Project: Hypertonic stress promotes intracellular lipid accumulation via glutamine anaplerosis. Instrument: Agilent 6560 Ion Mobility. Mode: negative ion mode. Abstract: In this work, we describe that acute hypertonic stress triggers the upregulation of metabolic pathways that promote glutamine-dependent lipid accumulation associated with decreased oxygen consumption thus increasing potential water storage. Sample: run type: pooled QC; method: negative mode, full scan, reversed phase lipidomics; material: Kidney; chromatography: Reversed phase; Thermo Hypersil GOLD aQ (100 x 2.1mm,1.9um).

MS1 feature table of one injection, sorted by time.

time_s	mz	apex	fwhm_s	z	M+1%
91	259.0007	1.0e4	39	-	-
91	355.0142	8.9e3	49	-	-
91	242.9890	8.1e3	32	-	-
91	274.9977	8.1e3	30	-	-
91	301.0057	7.7e3	10	-	-
92	291.0062	1.2e4	33	-	-
93	239.1284	1.4e4	11	-	-
93	224.9990	8.2e3	32	-	-
104	478.3014	9.1e3	18	1	28
110	279.1960	1.0e4	13	1	20
112	130.9658	1.3e4	46	-	-
121	174.9555	1.4e4	43	-	-
133	180.9735	9.6e3	35	-	-
167	421.1871	7.6e3	71	-	-
175	230.9873	8.0e3	48	-	-
177	180.9894	7.7e3	74	-	-
179	279.1960	9.7e3	38	1	21
180	236.9965	1.0e4	65	-	-
180	289.0060	9.7e3	65	-	-
180	387.0199	9.2e3	17	1	22
181	478.3012	1.2e4	24	-	-
181	204.9901	9.7e3	69	-	-
182	281.0001	9.6e3	16	-	-
182	257.0027	7.6e3	34	-	-
183	244.9962	8.2e3	22	-	-
184	269.0007	1.1e4	61	-	-
184	273.0078	8.2e3	24	-	-
185	337.0094	8.3e3	13	-	-
186	359.0005	1.2e4	55	-	-
186	254.9871	9.8e3	59	-	-
186	241.0055	8.6e3	7	-	-
187	381.0067	9.0e3	9	-	-
187	262.9933	8.9e3	14	-	-
188	295.0007	7.8e3	38	-	-
188	282.9992	7.6e3	15	-	-
191	522.3277	1.0e4	19	-	-
191	321.0070	9.6e3	61	-	-
191	262.9988	8.2e3	17	-	-
192	286.9936	1.1e4	16	-	-
192	317.0044	9.1e3	7	-	-
193	307.0014	1.2e4	56	-	-
193	242.9892	1.2e4	57	-	-
193	284.9997	9.4e3	59	-	-
194	276.9953	9.5e3	45	-	-
194	280.9976	9.5e3	14	-	-
194	397.0151	8.3e3	14	-	-
195	304.9979	9.8e3	17	-	-
195	385.0114	9.7e3	21	-	-
195	361.0096	9.0e3	27	-	-
195	272.9963	8.1e3	25	-	-
196	403.0107	1.0e4	51	-	-
197	264.9939	9.4e3	46	-	-
197	303.0001	8.6e3	33	-	-
198	465.0153	1.2e4	53	-	-
198	415.0144	1.1e4	32	-	-
198	313.0034	1.1e4	54	-	-
198	447.0190	1.0e4	23	-	-
199	339.0052	1.3e4	55	-	-
199	369.0034	1.2e4	46	-	-
199	379.0079	1.1e4	32	-	-
199	381.0048	9.7e3	18	-	-
199	407.0067	9.3e3	50	-	-
199	241.0086	7.6e3	14	-	-
200	357.0015	1.5e4	51	-	-
200	463.0141	1.1e4	49	-	-
200	431.0115	1.0e4	50	-	-
200	301.0025	9.8e3	47	-	-
200	439.0121	8.8e3	26	-	-
200	279.0017	7.6e3	50	-	-
201	401.0080	1.5e4	49	-	-
201	319.0012	1.4e4	56	-	-
201	473.0112	1.2e4	37	-	-
201	324.9986	1.1e4	52	-	-
201	274.9964	9.5e3	23	-	-
201	365.0099	8.8e3	58	-	-
201	273.0065	8.2e3	10	-	-
202	483.0147	1.2e4	51	-	-
202	441.0078	1.2e4	47	-	-
202	435.0116	1.1e4	46	-	-
202	481.0139	1.1e4	42	-	-
202	363.0067	1.0e4	58	-	-
202	298.9991	9.6e3	43	-	-
202	271.0014	7.9e3	16	-	-
202	315.0038	7.6e3	41	-	-
203	579.0252	1.3e4	41	-	-
203	515.0180	1.3e4	45	-	-
203	323.0085	1.2e4	61	-	-
203	565.0227	1.1e4	41	-	-
203	353.0051	1.0e4	40	-	-
203	387.0105	1.0e4	33	-	-
203	280.9994	1.0e4	15	-	-
203	255.0035	7.9e3	58	-	-
204	505.0153	1.3e4	50	-	-
204	355.0104	1.2e4	43	-	-
204	389.0072	1.1e4	51	-	-
204	413.0089	1.1e4	48	-	-
204	533.0208	1.0e4	44	-	-
204	375.0014	1.0e4	39	-	-
204	304.9953	9.9e3	16	-	-
204	349.0051	9.8e3	58	-	-
